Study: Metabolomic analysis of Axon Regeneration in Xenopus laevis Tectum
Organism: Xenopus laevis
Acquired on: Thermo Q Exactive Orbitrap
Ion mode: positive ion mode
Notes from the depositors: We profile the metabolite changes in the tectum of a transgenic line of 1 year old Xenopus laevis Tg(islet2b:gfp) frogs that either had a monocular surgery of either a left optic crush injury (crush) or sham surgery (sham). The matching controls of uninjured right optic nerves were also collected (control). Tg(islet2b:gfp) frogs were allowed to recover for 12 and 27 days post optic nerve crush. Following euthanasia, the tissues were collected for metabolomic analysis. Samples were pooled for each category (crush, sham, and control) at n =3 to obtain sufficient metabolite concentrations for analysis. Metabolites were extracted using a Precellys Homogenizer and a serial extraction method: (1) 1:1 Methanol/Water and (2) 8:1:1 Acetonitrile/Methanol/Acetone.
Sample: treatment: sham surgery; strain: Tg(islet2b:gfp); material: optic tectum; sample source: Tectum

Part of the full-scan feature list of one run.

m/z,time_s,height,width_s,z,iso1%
322.1341,841,1.5e4,6,-,-
138.1216,841,1.5e4,4,-,-
495.0888,841,1.5e4,4,-,-
216.1951,841,1.5e4,6,-,-
228.1950,841,1.4e4,4,-,-
233.1739,841,1.4e4,5,-,-
312.3614,841,1.4e4,5,-,-
79.9901,842,1.3e5,6,-,-
108.0808,842,2.4e4,6,-,-
88.1124,843,4.0e5,5,1,6
83.0608,843,2.6e5,3,1,5
104.1090,843,5.5e4,5,-,-
95.0606,843,5.3e4,5,-,-
81.0451,843,4.6e4,5,-,-
123.0789,843,3.9e4,5,-,-
90.0916,843,1.5e4,5,-,-
352.1813,848,4.1e5,7,-,-
324.1501,848,2.2e5,7,-,-
296.2422,848,8.2e4,8,-,-
308.2421,848,7.7e4,9,-,-
240.1798,848,7.2e4,4,-,-
182.1899,848,6.8e4,8,-,-
336.2733,848,6.5e4,8,-,-
284.2059,848,5.4e4,4,-,-
708.4872,848,5.0e4,8,-,-
250.2005,848,4.3e4,8,-,-
256.1746,848,3.8e4,9,-,-
389.1764,848,3.7e4,8,-,-
432.2790,848,3.7e4,8,-,-
625.3902,848,3.4e4,8,1,37
183.1618,848,3.4e4,7,-,-
279.0831,848,3.3e4,8,-,-
120.1018,848,3.2e4,8,-,-
284.3217,848,2.9e4,6,-,-
516.3879,848,2.3e4,7,-,-
278.2317,848,2.0e4,8,-,-
796.5392,848,1.9e4,9,-,-
228.2316,848,1.8e4,4,-,-
126.1105,848,1.7e4,8,-,-
130.1224,848,1.7e4,8,-,-
736.5405,848,1.6e4,6,-,-
157.1696,848,1.6e4,4,-,-
494.3153,848,1.5e4,3,-,-
358.3303,848,1.4e4,10,-,-
291.2155,848,1.4e4,8,-,-
83.0608,849,3.8e5,4,1,6
111.0917,849,2.6e5,7,-,-
79.9902,849,2.3e5,7,1,2
102.1279,849,1.6e5,7,1,8
87.1002,849,1.5e5,7,-,-
100.1123,849,9.9e4,7,1,7
95.0607,849,8.8e4,7,-,-
81.0452,849,6.1e4,7,-,-
97.0763,849,5.3e4,7,-,-
123.0790,849,5.3e4,7,-,-
114.1107,849,4.4e4,7,-,-
114.0662,849,3.4e4,8,-,-
108.0809,849,2.7e4,7,-,-
204.1782,849,2.5e4,7,-,-
94.0654,849,2.4e4,4,-,-
106.0652,849,2.3e4,7,-,-
90.0917,849,2.0e4,4,-,-
101.1076,849,1.6e4,7,-,-
221.1853,849,1.6e4,7,-,-
106.0864,849,1.6e4,7,-,-
481.2604,849,1.4e4,9,-,-
86.0982,850,1.8e4,6,-,-
121.0161,851,2.1e4,7,-,-
256.2990,852,4.2e5,7,1,19
118.1226,852,3.6e5,7,1,8
279.0924,852,3.5e5,4,1,18
273.1663,852,2.9e5,7,1,13
300.3251,852,2.8e5,7,1,19
144.9818,852,2.8e5,4,-,-
342.3355,852,2.5e5,4,1,24
203.1749,852,2.5e5,7,-,-
155.1441,852,2.1e5,4,1,6
132.1017,852,2.1e5,4,1,7
125.1072,852,1.9e5,7,-,-
360.3612,852,1.7e5,7,1,28
263.0881,852,1.7e5,4,1,18
353.1442,852,1.4e5,4,1,23
153.1382,852,1.4e5,7,-,-
313.1974,852,1.2e5,7,1,17
146.9799,852,1.2e5,4,-,-
215.1248,852,1.2e5,4,1,9
139.1226,852,1.1e5,7,1,8
217.1040,852,1.1e5,7,1,8
130.1588,852,1.1e5,7,1,10
296.2938,852,9.9e4,7,1,24
116.1070,852,9.8e4,7,1,7
576.4089,852,9.1e4,7,1,30
277.1132,852,8.9e4,4,1,21
353.1847,852,8.9e4,7,-,-
346.3093,852,8.9e4,7,1,26
196.2054,852,8.7e4,8,-,-
641.3642,852,8.3e4,4,1,31
597.3380,852,8.2e4,4,1,31
532.3828,852,7.8e4,7,1,27
312.2886,852,7.0e4,7,1,23
620.4350,852,6.8e4,7,1,45
141.1382,852,6.7e4,7,1,10
305.1561,852,6.6e4,7,-,-
193.1331,852,6.6e4,7,1,13
261.1301,852,6.2e4,4,-,-
664.4610,852,6.2e4,7,1,42
255.1558,852,6.2e4,4,-,-
150.1274,852,6.1e4,7,1,14
553.3120,852,5.9e4,7,1,31
158.1535,852,5.7e4,7,-,-
226.9508,852,5.6e4,4,-,-
118.0862,852,5.4e4,9,-,-
318.2912,852,5.2e4,4,1,22
685.3903,852,5.1e4,7,1,42
119.1178,852,5.0e4,7,-,-
202.1796,852,5.0e4,7,-,-
318.2781,852,4.9e4,4,1,21
325.1535,852,4.8e4,7,-,-
314.3042,852,4.7e4,4,1,20
270.2783,852,4.7e4,7,1,19
349.1821,852,4.7e4,4,-,-
160.1328,852,4.7e4,4,-,-
129.1384,852,4.6e4,4,-,-
136.1118,852,4.6e4,4,-,-
344.2268,852,4.5e4,7,1,12
205.1905,852,4.5e4,9,-,-
280.2990,852,4.4e4,4,1,16
233.2005,852,4.4e4,4,-,-
365.1561,852,4.3e4,4,1,22
330.3144,852,4.3e4,7,1,23
537.3382,852,4.2e4,7,1,45
388.2528,852,4.2e4,7,-,-
493.3120,852,4.1e4,7,-,-
302.2833,852,4.1e4,4,-,-
228.2680,852,4.0e4,4,-,-
127.1228,852,4.0e4,4,-,-
122.0963,852,4.0e4,4,-,-
356.3147,852,4.0e4,7,1,21
114.1277,852,4.0e4,8,-,-
729.4162,852,3.9e4,7,1,40
337.1453,852,3.9e4,7,-,-
509.2861,852,3.8e4,4,1,30
409.1821,852,3.8e4,4,-,-
488.3566,852,3.8e4,8,1,31
331.2080,852,3.8e4,7,1,16
581.3641,852,3.8e4,7,1,27
453.2082,852,3.8e4,4,-,-
193.1808,852,3.5e4,4,-,-
254.2834,852,3.5e4,4,-,-
251.1845,852,3.4e4,8,-,-
169.1695,852,3.4e4,7,-,-
328.2320,852,3.3e4,7,-,-
120.0807,852,3.3e4,4,-,-
348.3250,852,3.3e4,7,-,-
326.3771,852,3.2e4,7,1,34
371.0910,852,3.2e4,7,-,-
340.3200,852,3.2e4,7,1,31
268.2109,852,3.1e4,7,-,-
188.1640,852,3.1e4,4,-,-
368.3511,852,3.1e4,7,-,-
368.4239,852,3.0e4,4,-,-
222.1693,852,3.0e4,8,-,-
321.1300,852,2.9e4,7,-,-
393.2081,852,2.9e4,7,-,-
174.1484,852,2.8e4,4,-,-
148.1328,852,2.8e4,4,-,-
242.2834,852,2.8e4,7,-,-
328.3199,852,2.7e4,4,-,-
669.4164,852,2.7e4,7,-,-
126.1276,852,2.7e4,4,-,-
370.3668,852,2.7e4,7,1,30
497.2342,852,2.6e4,7,-,-
87.0920,852,2.5e4,7,-,-
476.3051,852,2.4e4,7,-,-
752.5131,852,2.3e4,7,-,-
186.1848,852,2.3e4,4,-,-
242.9247,852,2.3e4,4,-,-
472.3618,852,2.3e4,4,-,-
117.1022,852,2.3e4,4,-,-
449.2860,852,2.2e4,8,-,-
169.1331,852,2.2e4,7,-,-
587.2729,852,2.2e4,7,1,38
172.1691,852,2.1e4,7,-,-
195.1222,852,2.1e4,7,-,-
270.3146,852,2.1e4,7,-,-
183.1487,852,2.1e4,4,-,-
631.2993,852,2.1e4,4,1,39
272.2939,852,2.1e4,4,-,-
81.9883,852,2.1e4,7,-,-
773.4425,852,2.1e4,7,-,-
444.3305,852,2.1e4,8,-,-
374.3404,852,2.0e4,7,-,-
144.1379,852,2.0e4,7,-,-
214.2159,852,2.0e4,4,-,-
277.1041,852,2.0e4,7,-,-
116.1434,852,2.0e4,7,-,-
289.1402,852,2.0e4,4,-,-
372.2580,852,2.0e4,8,-,-
437.2344,852,1.9e4,7,-,-
709.4906,852,1.9e4,7,-,-
